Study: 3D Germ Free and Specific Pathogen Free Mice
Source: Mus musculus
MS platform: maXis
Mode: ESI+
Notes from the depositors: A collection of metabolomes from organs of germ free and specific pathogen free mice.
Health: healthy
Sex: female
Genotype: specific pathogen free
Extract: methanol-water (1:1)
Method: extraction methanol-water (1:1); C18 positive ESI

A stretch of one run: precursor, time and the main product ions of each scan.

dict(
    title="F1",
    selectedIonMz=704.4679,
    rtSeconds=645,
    mzs=np.array([87.0428,99.0791,157.1234,179.1166,203.1357,206.1458,233.1756,248.1674,264.1708,268.0795,273.1874,293.7127,319.2078,387.1999,466.9001,527.3665,562.5504,587.4258,700.5026,701.5085,702.5064,704.4656]),
    intensities=np.array([0.16,0.19,0.23,0.16,0.14,0.16,0.13,0.18,0.15,0.13,0.18,0.15,0.13,0.13,0.13,0.13,0.14,0.14,0.17,1.00,0.59,0.63])
)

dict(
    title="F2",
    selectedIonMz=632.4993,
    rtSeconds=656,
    mzs=np.array([87.0481,130.1001,158.9636,163.1487,216.1415,225.0753,229.0651,358.1585,401.1733,459.1312,464.9979,469.8500,498.1282,499.2157,521.3100,535.2598,540.1042,549.2573,584.2775,599.0731,616.4969,632.5005]),
    intensities=np.array([0.76,0.56,0.42,0.49,0.56,0.53,0.46,0.49,0.51,0.44,0.46,0.42,0.51,0.46,1.00,0.42,0.46,0.50,0.59,0.49,0.50,0.94])
)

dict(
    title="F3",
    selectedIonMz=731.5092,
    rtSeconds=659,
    mzs=np.array([99.0843,115.0752,122.8953,157.1249,167.1186,184.0718,206.1372,261.1705,264.1842,276.9557,293.2005,322.2194,331.2234,347.2550,425.2959,482.6656,498.3114,706.7455,725.9516,727.9828,728.4943,729.4838]),
    intensities=np.array([0.39,0.33,0.35,0.63,0.35,0.32,0.70,0.35,0.40,0.37,0.39,0.37,0.31,0.32,0.33,0.32,0.34,0.34,0.32,0.34,1.00,0.49])
)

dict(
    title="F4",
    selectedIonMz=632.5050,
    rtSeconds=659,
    mzs=np.array([135.1340,151.0751,158.9660,169.0489,169.0903,173.0735,191.0273,195.0763,232.1343,240.0693,241.0714,269.1448,282.2039,338.1864,366.3580,367.4013,411.1997,521.3076,522.3182,523.3214,524.3231,632.5071]),
    intensities=np.array([0.40,0.47,0.48,0.72,0.44,0.40,0.52,0.48,0.46,0.50,0.59,0.42,0.41,0.38,0.38,0.39,0.42,1.00,0.53,0.62,0.56,0.42])
)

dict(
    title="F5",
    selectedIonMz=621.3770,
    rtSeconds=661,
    mzs=np.array([97.1007,160.0363,170.9578,205.1028,216.9205,263.2007,264.2563,285.9299,306.8258,313.1807,315.1808,316.1895,368.2520,385.2003,509.3463,515.3395,539.9955,553.3901,554.3907,555.3917,619.3676,619.4498]),
    intensities=np.array([0.13,0.10,0.14,0.11,0.11,0.14,0.10,0.11,0.10,0.66,0.17,0.14,0.11,0.10,0.11,0.10,0.14,0.31,0.24,0.13,1.00,0.17])
)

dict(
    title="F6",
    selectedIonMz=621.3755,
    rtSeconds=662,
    mzs=np.array([175.1509,205.1167,217.1017,237.1323,244.9369,264.2624,270.9774,313.1811,314.1863,315.1754,414.1215,418.2416,463.3931,524.2260,553.3865,554.3939,560.5184,573.3694,619.3661,619.4636,619.5085,621.3795]),
    intensities=np.array([0.15,0.15,0.14,0.14,0.14,0.17,0.12,1.00,0.16,0.12,0.14,0.14,0.15,0.14,0.78,0.18,0.22,0.22,0.62,0.21,0.14,0.18])
)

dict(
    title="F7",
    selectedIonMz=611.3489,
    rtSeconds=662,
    mzs=np.array([85.1082,107.9682,140.1056,140.9704,195.0652,241.0672,282.2785,282.3275,283.2902,299.3071,310.3115,310.3557,313.1800,314.1835,381.2539,458.1831,460.8335,553.3881,553.6234,554.3939,565.5635,609.4240]),
    intensities=np.array([0.16,0.12,0.12,0.12,0.13,0.12,0.24,0.13,0.13,0.18,0.17,0.13,1.00,0.18,0.12,0.13,0.16,0.58,0.12,0.19,0.22,0.13])
)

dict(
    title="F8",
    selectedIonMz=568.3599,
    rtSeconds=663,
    mzs=np.array([121.1039,160.0421,172.0805,212.0557,214.0908,230.1081,237.1111,281.3003,282.2790,283.2888,299.3015,309.3293,310.2554,310.3074,311.2610,327.3370,331.1104,409.3249,410.3228,436.3376,524.3585,568.3641]),
    intensities=np.array([0.10,0.19,1.00,0.11,0.14,0.11,0.10,0.13,0.44,0.12,0.15,0.20,0.49,0.27,0.16,0.14,0.24,0.38,0.20,0.12,0.10,0.99])
)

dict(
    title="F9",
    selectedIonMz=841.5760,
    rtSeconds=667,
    mzs=np.array([87.0434,101.0917,117.0971,140.8454,145.0884,186.1247,200.1195,203.1273,229.1446,233.1696,258.1584,261.1703,287.1914,403.2596,408.3009,547.2623,568.3647,647.4568,801.9023,837.4930,837.5333,841.5775]),
    intensities=np.array([0.52,0.48,0.40,0.51,0.38,0.51,1.00,0.91,0.38,0.36,0.37,0.66,0.47,0.40,0.39,0.39,0.37,0.41,0.37,0.38,0.44,0.39])
)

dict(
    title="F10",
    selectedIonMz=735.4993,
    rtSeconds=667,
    mzs=np.array([78.8779,107.9704,121.1083,145.1000,184.0755,186.1196,193.0909,194.0866,221.0799,233.1456,239.0910,244.8408,281.1048,343.1301,611.4777,623.3712,625.3882,675.4735,675.5549,733.4874,733.9892,735.5047]),
    intensities=np.array([0.14,0.11,0.14,0.13,0.20,0.12,0.18,0.15,0.41,0.12,0.64,0.13,0.12,0.12,0.14,0.16,0.14,0.12,0.12,0.45,0.45,1.00])
)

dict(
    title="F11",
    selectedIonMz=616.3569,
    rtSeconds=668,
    mzs=np.array([80.9499,87.0447,127.1226,133.0877,136.9985,157.1200,158.9628,187.0455,255.2255,286.9525,313.1252,392.9243,446.9899,476.4501,530.3431,575.0574,582.3092,595.4320,604.6104,606.4986,611.6940,616.3582]),
    intensities=np.array([0.18,0.17,0.15,0.17,0.15,0.18,0.26,0.16,0.21,0.20,0.15,0.17,0.19,0.15,0.21,0.17,0.17,0.18,0.17,0.19,0.17,1.00])
)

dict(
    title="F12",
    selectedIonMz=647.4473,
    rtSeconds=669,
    mzs=np.array([125.0267,137.0658,150.0598,193.0508,211.0599,229.0712,245.1100,286.1421,322.1613,350.1481,363.1783,431.2899,434.2850,475.3003,477.3091,490.3528,536.3236,587.4335,591.4895,630.4843,644.5616,647.4481]),
    intensities=np.array([0.16,0.13,0.12,0.28,0.76,0.48,0.15,0.32,0.15,0.19,0.16,0.11,0.17,0.16,0.13,0.16,0.16,0.30,0.23,0.26,0.13,1.00])
)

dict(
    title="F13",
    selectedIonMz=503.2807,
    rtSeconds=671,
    mzs=np.array([90.9828,160.9047,162.0490,168.0785,184.8940,187.1513,320.8933,321.2423,345.1947,345.3461,365.1376,399.2321,457.2839,458.2793,458.3957,461.3028,467.0545,486.4286,496.4005,500.4790,501.3392,503.2808]),
    intensities=np.array([0.15,0.11,0.13,0.13,0.12,0.12,0.12,0.12,0.11,0.11,0.13,0.18,0.20,0.23,0.11,0.13,0.14,0.11,0.17,0.15,0.20,1.00])
)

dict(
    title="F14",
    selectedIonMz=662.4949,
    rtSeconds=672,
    mzs=np.array([162.0997,211.1995,221.1181,275.0930,295.1965,337.2306,403.2474,405.2338,423.2568,437.2798,466.2993,472.8636,478.3170,479.3262,550.3685,551.3694,591.4969,593.5048,598.5250,646.9407,660.4730,662.4966]),
    intensities=np.array([0.11,0.10,0.13,0.11,0.10,0.12,0.09,0.10,0.12,0.12,0.09,0.09,0.09,0.09,0.13,0.12,0.14,0.09,0.10,0.10,0.11,1.00])
)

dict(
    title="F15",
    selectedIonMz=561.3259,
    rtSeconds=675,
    mzs=np.array([113.0925,121.1104,162.9994,181.0827,259.1367,282.2708,293.2633,306.2825,309.3271,310.2437,315.0309,383.0765,429.1500,471.3175,515.3137,516.3222,532.7579,555.9412,559.2786,559.3815,559.5167,561.3207]),
    intensities=np.array([0.11,0.15,0.10,0.12,0.18,0.20,0.12,0.10,0.11,0.12,0.11,0.12,0.12,0.12,0.21,0.14,0.14,0.13,0.11,0.85,0.69,1.00])
)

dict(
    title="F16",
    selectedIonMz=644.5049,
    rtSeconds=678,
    mzs=np.array([93.1055,117.9569,123.0409,137.0592,167.0661,193.0494,195.0594,195.0791,211.0593,213.0766,215.0884,226.9467,231.0846,237.2456,251.1513,391.2834,399.2935,423.1988,535.3268,539.5515,556.2880,640.8979]),
    intensities=np.array([0.13,0.13,0.16,0.27,0.14,0.15,0.14,0.14,0.30,1.00,0.15,0.13,0.21,0.13,0.13,0.25,0.15,0.23,0.28,0.21,0.14,0.13])
)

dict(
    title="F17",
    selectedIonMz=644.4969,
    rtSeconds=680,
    mzs=np.array([124.0861,149.0607,158.9616,161.0839,185.0985,193.0462,195.0648,211.0604,212.0614,213.0756,214.0751,231.0890,232.1284,252.1131,313.2728,370.6550,391.2858,391.4635,392.2938,587.4244,591.3833,638.3743]),
    intensities=np.array([0.21,0.36,0.22,0.19,0.28,0.34,0.44,0.52,0.19,1.00,0.20,0.19,0.20,0.19,0.21,0.19,0.23,0.23,0.30,0.33,0.19,0.20])
)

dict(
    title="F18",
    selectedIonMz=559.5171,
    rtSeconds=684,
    mzs=np.array([169.0466,191.0248,231.0983,256.2650,279.1969,294.2755,308.7438,311.2918,352.1437,366.1874,411.3113,420.1914,469.5718,489.2921,500.3287,513.4668,515.3169,516.3372,530.8148,535.8691,557.4707,559.5178]),
    intensities=np.array([0.33,0.31,0.31,0.42,0.27,0.36,0.25,0.24,0.28,0.28,0.30,0.36,0.26,0.30,0.24,0.24,0.25,0.31,0.28,0.24,0.32,1.00])
)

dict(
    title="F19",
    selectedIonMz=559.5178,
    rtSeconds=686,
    mzs=np.array([99.0773,162.0974,163.1519,184.0643,243.9365,309.1317,338.1663,399.2383,412.9902,415.3122,421.2233,426.9790,432.8026,449.2834,471.5209,513.4640,514.3923,518.0823,537.8958,544.4391,557.5037,559.5170]),
    intensities=np.array([0.21,0.22,0.19,0.16,0.16,0.14,0.18,0.15,0.16,0.20,0.14,0.16,0.15,0.57,0.14,0.15,0.18,0.17,0.21,0.14,0.15,1.00])
)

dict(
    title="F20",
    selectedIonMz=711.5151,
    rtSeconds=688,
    mzs=np.array([111.0593,203.1230,230.9317,279.1931,327.2342,339.2888,348.3596,383.3331,435.3365,438.1946,549.5335,552.3657,624.5970,643.5264,644.5336,645.5342,646.5551,708.4533,708.5221,708.5629,709.4733,709.6129]),
    intensities=np.array([0.06,0.08,0.09,0.07,0.06,0.07,0.06,0.06,0.08,0.07,0.08,0.08,0.07,1.00,0.30,0.08,0.07,0.06,0.07,0.08,0.09,0.07])
)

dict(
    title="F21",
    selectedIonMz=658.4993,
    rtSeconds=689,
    mzs=np.array([121.1017,167.0367,226.1092,233.1883,241.2151,264.2757,270.9680,329.1253,377.1975,388.2375,432.2480,433.2480,437.2263,480.8817,536.8773,544.3551,546.3735,547.3849,549.3322,654.9547,656.4840,658.4981]),
    intensities=np.array([0.14,0.15,0.15,0.13,0.13,0.14,0.14,0.15,0.13,0.18,0.12,0.19,0.14,0.13,0.14,0.22,0.26,0.19,0.24,0.15,0.90,1.00])
)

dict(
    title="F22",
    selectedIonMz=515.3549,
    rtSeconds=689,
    mzs=np.array([137.1288,149.1336,153.0454,222.9729,242.2814,256.2568,257.2658,273.1943,275.0571,275.2814,283.2646,310.8185,336.7968,365.1572,381.7979,431.2160,448.2810,456.9973,469.3047,471.3007,512.5049,513.4079]),
    intensities=np.array([0.61,0.87,0.61,0.58,0.56,0.79,0.82,0.49,0.76,0.49,0.97,0.73,0.77,0.80,1.00,0.73,0.72,0.66,0.58,0.75,0.66,0.51])
)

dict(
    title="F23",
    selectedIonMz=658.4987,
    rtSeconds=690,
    mzs=np.array([207.1026,208.0735,225.0785,241.1032,264.1230,280.1568,281.2125,359.1828,405.2331,489.3477,544.3611,545.3640,546.3753,547.3833,548.3917,580.4596,601.4315,623.4193,633.0151,656.4827,656.6213,658.4989]),
    intensities=np.array([0.06,0.05,0.15,0.06,0.06,0.06,0.06,0.05,0.05,0.06,0.24,0.06,0.14,0.10,0.05,0.05,0.05,0.05,0.05,0.57,0.06,1.00])
)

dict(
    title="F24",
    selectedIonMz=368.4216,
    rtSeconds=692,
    mzs=np.array([101.0171,135.0039,141.9223,143.0803,144.9936,216.9247,229.8412,230.1306,261.1707,306.1171,314.1651,315.1277,321.0625,324.2761,324.3240,325.3236,327.2396,350.3232,352.3799,366.8240,368.4232]),
    intensities=np.array([0.07,0.08,0.04,0.08,0.06,0.05,0.05,0.05,0.06,0.08,0.05,0.05,0.06,0.03,0.47,0.22,0.08,0.10,0.07,0.04,1.00])
)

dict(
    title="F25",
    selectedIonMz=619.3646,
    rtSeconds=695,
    mzs=np.array([115.9638,163.1437,176.0672,282.2067,286.0331,329.2180,338.0043,455.2297,481.2465,521.4700,522.8786,560.5096,570.5074,573.3609,602.5769,604.4912,616.4307,616.5825,617.3914,617.4429,617.4993,619.3650]),
    intensities=np.array([0.22,0.16,0.13,0.16,0.14,0.14,0.17,0.12,0.16,0.14,0.16,0.12,0.13,0.17,0.13,0.13,0.14,0.29,0.13,0.12,0.14,1.00])
)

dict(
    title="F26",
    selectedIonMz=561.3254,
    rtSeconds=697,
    mzs=np.array([98.0648,139.0746,162.9944,182.9332,206.2544,226.9527,227.9540,263.1489,358.9464,431.2776,449.2999,451.3077,467.3729,478.3174,513.3510,514.7481,517.3129,526.5956,558.4329,559.3813,559.5214,561.3201]),
    intensities=np.array([0.08,0.09,0.08,0.09,0.10,0.08,0.08,0.09,0.09,0.11,0.09,0.10,0.08,0.08,0.08,0.08,0.09,0.12,0.08,1.00,0.30,0.36])
)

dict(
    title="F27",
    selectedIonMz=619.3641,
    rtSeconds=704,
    mzs=np.array([89.0439,90.9749,132.0801,155.1150,158.9636,223.1498,226.9567,247.0531,275.9202,287.9590,341.3047,366.3684,368.9908,382.9702,394.7728,415.0269,429.2680,515.3327,573.3454,617.3286,617.3849,619.3625]),
    intensities=np.array([0.14,0.20,0.16,0.13,0.17,0.15,0.16,0.16,0.20,0.17,0.16,0.16,0.14,0.14,0.23,0.15,0.16,0.14,0.22,0.15,0.15,1.00])
)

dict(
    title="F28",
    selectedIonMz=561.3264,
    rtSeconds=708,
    mzs=np.array([90.9773,96.9245,103.0156,138.1433,158.9618,171.0346,192.1503,201.0831,226.9500,242.2835,242.8481,258.1556,264.2758,299.0002,515.3255,516.3375,537.3567,559.2512,559.3804,559.5168,559.7684,561.3250]),
    intensities=np.array([0.13,0.10,0.11,0.11,0.11,0.10,0.12,0.13,0.11,0.13,0.20,0.10,0.11,0.11,0.22,0.19,0.12,0.11,0.64,0.93,0.12,1.00])
)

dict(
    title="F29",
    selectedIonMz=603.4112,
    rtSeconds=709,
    mzs=np.array([87.0430,115.9621,134.0251,175.0328,254.2769,272.9711,298.9659,300.8765,330.2625,352.9351,418.2468,422.9101,466.9481,488.8791,495.2375,505.3257,536.0903,596.4077,600.4999,601.3501,601.4525,603.4070]),
    intensities=np.array([0.21,0.25,0.21,0.23,0.24,0.21,0.20,0.22,0.31,0.21,0.23,0.25,0.23,0.24,0.25,0.20,0.22,0.28,0.24,0.31,0.30,1.00])
)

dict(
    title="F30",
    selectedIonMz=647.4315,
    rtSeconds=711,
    mzs=np.array([125.0802,193.1214,202.1104,231.1558,232.1330,262.2555,262.8494,264.2706,265.1879,280.2609,282.2812,282.3112,345.1696,362.0454,398.9803,446.3474,503.3080,578.5045,579.7722,629.5961,644.4769,647.4284]),
    intensities=np.array([0.11,0.14,0.10,0.11,0.12,0.15,0.11,0.12,0.13,0.10,0.10,0.11,0.14,0.11,0.15,0.13,0.10,0.19,0.11,0.12,0.12,1.00])
)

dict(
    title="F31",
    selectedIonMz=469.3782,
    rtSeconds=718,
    mzs=np.array([89.0574,119.9582,135.0095,176.0599,184.8902,184.9743,221.1214,240.9096,243.3005,255.0572,285.1539,287.1783,299.0482,329.6521,344.2542,389.0920,400.3552,421.1050,467.2272,467.2831,467.5538,469.3824]),
    intensities=np.array([0.36,0.40,0.46,0.47,0.35,0.48,0.30,0.34,0.48,0.61,0.48,0.40,0.30,0.48,0.48,0.40,0.48,0.47,0.34,0.48,0.32,1.00])
)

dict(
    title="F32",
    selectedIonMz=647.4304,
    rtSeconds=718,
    mzs=np.array([158.9618,226.9488,247.1604,312.0359,316.2355,325.0271,337.2311,515.0102,560.3751,578.5017,586.4297,587.0942,589.3505,607.5714,608.4185,609.4211,610.4340,611.4110,644.4960,645.4578,645.5392,647.4363]),
    intensities=np.array([0.12,0.18,0.12,0.11,0.14,0.12,0.12,0.12,0.11,0.11,0.11,0.11,0.14,0.14,1.00,0.33,0.15,0.11,0.19,0.16,0.17,0.65])
)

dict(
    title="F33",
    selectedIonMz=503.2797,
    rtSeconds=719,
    mzs=np.array([120.9874,135.0048,168.0739,176.0780,184.8880,228.8634,269.1406,302.0068,319.0468,322.8719,329.9970,399.2304,401.2327,415.0590,457.2160,457.2795,458.2793,459.2926,470.3768,501.3227,501.3733,503.2785]),
    intensities=np.array([0.26,0.31,0.18,0.13,0.37,0.12,0.13,0.13,0.13,0.15,0.15,0.13,0.13,0.14,0.18,0.35,0.20,0.19,0.20,0.21,0.23,1.00])
)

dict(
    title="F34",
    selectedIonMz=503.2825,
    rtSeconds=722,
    mzs=np.array([90.9735,142.9006,155.9634,158.9617,158.9943,175.0330,184.8903,185.8837,234.8940,305.8932,318.8814,384.9621,416.2483,425.0668,438.2035,457.2763,458.2899,497.2032,500.2751,501.3802,501.4552,503.2830]),
    intensities=np.array([0.15,0.16,0.12,0.09,0.15,0.09,0.11,0.16,0.10,0.11,0.13,0.09,0.10,0.10,0.14,0.21,0.10,0.09,0.10,0.14,0.10,1.00])
)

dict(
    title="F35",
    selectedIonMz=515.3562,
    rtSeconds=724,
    mzs=np.array([158.9619,166.9033,179.0266,184.9015,221.1777,228.2216,243.9336,256.2668,274.2766,315.0738,318.7898,369.7339,389.2337,400.2283,441.3222,469.3487,472.1344,495.0918,512.3615,512.5055,513.4144,515.3578]),
    intensities=np.array([0.12,0.16,0.14,0.11,0.12,0.15,0.12,0.23,0.16,0.16,0.13,0.12,0.11,0.14,0.13,0.12,0.14,0.16,0.11,0.13,0.13,1.00])
)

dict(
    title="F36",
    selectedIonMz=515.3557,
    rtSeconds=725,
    mzs=np.array([135.0029,141.0724,175.9469,176.0621,184.8909,186.8856,201.8679,221.1189,229.8736,242.9353,254.9855,256.2656,324.9704,381.8066,413.2578,426.8039,428.8015,471.3105,473.3193,491.4458,513.4020,515.3522]),
    intensities=np.array([0.15,0.12,0.13,0.16,0.15,0.15,0.15,0.20,0.12,0.14,0.12,0.25,0.14,0.15,0.13,0.13,0.13,0.14,0.13,0.13,0.14,1.00])
)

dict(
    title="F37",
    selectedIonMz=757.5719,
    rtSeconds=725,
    mzs=np.array([158.9621,175.1384,184.0741,185.0764,203.1266,223.0592,226.9514,284.9129,309.8877,318.9923,371.0880,431.2556,457.1216,481.3058,487.3257,496.3228,515.3827,611.4050,645.4528,646.4528,653.0093,757.5709]),
    intensities=np.array([0.20,0.15,1.00,0.26,0.14,0.12,0.12,0.12,0.12,0.12,0.14,0.12,0.15,0.12,0.12,0.12,0.13,0.12,0.12,0.14,0.12,0.91])
)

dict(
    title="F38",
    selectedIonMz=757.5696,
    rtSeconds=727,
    mzs=np.array([135.0026,166.1208,184.0719,216.9233,226.9547,251.1580,268.9562,286.0241,299.0655,312.0430,355.0707,360.0096,419.2430,436.9273,452.9385,454.9049,496.8136,576.3121,626.3184,645.4297,754.5239,757.5688]),
    intensities=np.array([0.11,0.16,0.24,0.25,0.13,0.14,0.12,0.11,0.13,0.13,0.12,0.14,0.15,0.12,0.12,0.11,0.12,0.11,0.14,0.17,0.12,1.00])
)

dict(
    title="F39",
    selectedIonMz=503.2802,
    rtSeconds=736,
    mzs=np.array([90.9749,91.9806,140.9651,156.9846,159.1614,162.9924,184.8906,226.9606,236.9843,239.0636,247.0496,266.9988,286.9004,411.2856,412.9998,435.2849,453.4067,457.2706,501.2792,501.3304,501.3622,503.2853]),
    intensities=np.array([0.15,0.13,0.15,0.16,0.14,0.12,0.36,0.12,0.12,0.14,0.16,0.11,0.12,0.11,0.12,0.12,0.12,0.32,0.13,0.17,0.20,1.00])
)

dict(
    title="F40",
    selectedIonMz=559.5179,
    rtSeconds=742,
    mzs=np.array([132.9850,135.0007,158.9644,200.9146,213.0099,216.9220,226.9465,230.0396,236.9956,275.7739,354.9743,407.3151,437.1405,457.2878,488.3268,512.5921,515.3157,515.3907,519.0300,536.8561,557.3712,559.5169]),
    intensities=np.array([0.15,0.14,0.17,0.15,0.14,0.22,0.27,0.14,0.17,0.16,0.14,0.15,0.13,0.15,0.13,0.15,0.14,0.15,0.18,0.16,0.13,1.00])
)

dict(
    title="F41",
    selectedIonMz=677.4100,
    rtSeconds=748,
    mzs=np.array([162.0135,216.9281,218.9096,226.9520,227.9538,229.1950,255.0155,256.8249,266.8245,278.1942,281.9934,306.2822,314.9918,346.0409,359.0590,397.0442,481.2690,565.5480,607.3741,613.0850,675.4500,677.4059]),
    intensities=np.array([0.13,0.21,0.13,0.19,0.13,0.13,0.13,0.13,0.15,0.13,0.13,0.13,0.12,0.15,0.14,0.12,0.15,0.17,0.14,0.14,0.13,1.00])
)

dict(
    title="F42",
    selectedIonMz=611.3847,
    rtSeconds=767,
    mzs=np.array([87.0446,106.9481,149.0435,199.1535,216.9258,221.0776,239.0965,240.1290,266.9965,270.9786,285.0069,299.0612,311.1894,345.9372,352.9005,355.0676,356.0699,417.0332,540.2437,565.5430,608.7327,611.3884]),
    intensities=np.array([0.14,0.15,0.15,0.17,0.41,0.22,0.26,0.27,0.14,0.14,0.27,0.22,0.15,0.15,0.14,1.00,0.16,0.18,0.15,0.17,0.15,0.31])
)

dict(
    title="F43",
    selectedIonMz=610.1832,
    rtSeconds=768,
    mzs=np.array([133.0876,149.0430,150.0554,221.0884,239.0925,240.1047,267.0391,270.9766,281.0497,285.0138,299.0609,299.3333,313.9134,354.9933,355.0685,356.0683,357.0627,367.1653,418.9914,481.2912,588.8896,607.3257]),
    intensities=np.array([0.18,0.17,0.17,0.26,0.24,0.19,0.21,0.19,0.25,0.45,0.32,0.16,0.16,0.24,1.00,0.38,0.44,0.17,0.19,0.18,0.18,0.17])
)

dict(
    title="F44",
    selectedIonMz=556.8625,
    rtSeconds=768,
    mzs=np.array([80.0545,126.1137,157.1199,158.9591,194.0283,215.1292,216.9154,218.9215,226.9541,233.1727,244.0573,249.1298,271.2656,294.9337,328.8510,421.1861,429.0512,487.1745,524.8270,530.7959,554.4218,554.8543]),
    intensities=np.array([0.41,0.47,0.48,0.39,0.41,0.46,0.49,0.56,1.00,0.41,0.47,0.41,0.38,0.53,0.39,0.37,0.62,0.38,0.41,0.38,0.38,0.43])
)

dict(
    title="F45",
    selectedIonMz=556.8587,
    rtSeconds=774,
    mzs=np.array([95.0812,118.9708,135.0038,140.0670,158.9605,171.9732,176.0875,206.1131,216.9178,222.9768,226.9494,235.0629,245.0722,261.1580,312.2862,313.1756,421.0731,421.9873,488.9673,515.0137,553.3339,553.8495]),
    intensities=np.array([0.38,0.36,0.44,0.44,0.38,0.37,0.43,0.45,0.40,0.38,1.00,0.43,0.36,0.36,0.37,0.36,0.36,0.39,0.35,0.42,0.36,0.36])
)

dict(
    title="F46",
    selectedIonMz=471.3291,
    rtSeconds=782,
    mzs=np.array([90.9793,237.2186,283.2676,293.8327,305.1710,355.1797,421.3258,423.3643,427.3452,468.3672,469.3130,469.3658,469.3959,471.3297]),
    intensities=np.array([0.09,0.10,0.09,0.15,0.06,0.10,0.10,0.10,0.09,0.07,0.10,0.10,0.06,1.00])
)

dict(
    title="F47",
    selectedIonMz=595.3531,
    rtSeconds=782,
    mzs=np.array([115.0884,157.1003,217.1286,226.9802,243.1365,256.9117,282.1846,371.1688,371.2263,409.3147,415.2155,459.2615,481.0918,516.4780,516.9615,525.2838,537.3960,538.3484,538.3998,539.3833,578.4333,593.5039]),
    intensities=np.array([0.09,0.13,0.07,0.12,0.13,0.08,0.07,0.08,0.10,0.10,0.11,0.11,0.07,0.09,0.08,0.11,1.00,0.12,0.33,0.10,0.09,0.07])
)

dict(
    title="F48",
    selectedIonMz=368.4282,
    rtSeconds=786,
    mzs=np.array([91.0556,93.0716,109.0997,133.0886,156.8296,163.9970,165.9169,183.1900,185.8416,215.9362,219.1790,244.7459,255.0556,256.7632,282.7773,300.0684,301.0265,308.2953,324.3254,325.3340,333.9303,368.4257]),
    intensities=np.array([0.06,0.06,0.06,0.06,0.04,0.04,0.05,0.03,0.05,0.04,0.04,0.04,0.04,0.03,0.05,0.06,0.04,0.04,0.21,0.10,0.04,1.00])
)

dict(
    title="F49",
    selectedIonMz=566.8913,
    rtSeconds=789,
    mzs=np.array([90.9766,158.9663,176.0578,181.1397,190.9066,218.9224,226.9526,227.9549,228.9595,256.9058,294.9470,312.0438,322.7064,362.9274,363.9195,373.2366,432.8743,501.0020,507.0222,507.9760,520.3486,530.8622]),
    intensities=np.array([0.14,0.14,0.15,0.15,0.15,0.14,1.00,0.14,0.14,0.15,0.15,0.16,0.13,0.44,0.14,0.15,0.14,0.14,0.14,0.15,0.17,0.15])
)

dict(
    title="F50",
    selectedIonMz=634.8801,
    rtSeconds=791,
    mzs=np.array([87.0413,117.0889,118.0956,133.0858,158.9654,159.9728,162.0509,215.1009,226.9530,227.9559,244.9970,273.2378,294.8734,294.9348,312.9538,327.1170,353.2235,362.9286,362.9697,568.3810,631.4139,632.3873]),
    intensities=np.array([0.08,0.10,0.11,0.09,0.60,0.10,0.08,0.08,1.00,0.13,0.09,0.08,0.08,0.09,0.08,0.08,0.09,0.23,0.08,0.10,0.10,0.08])
)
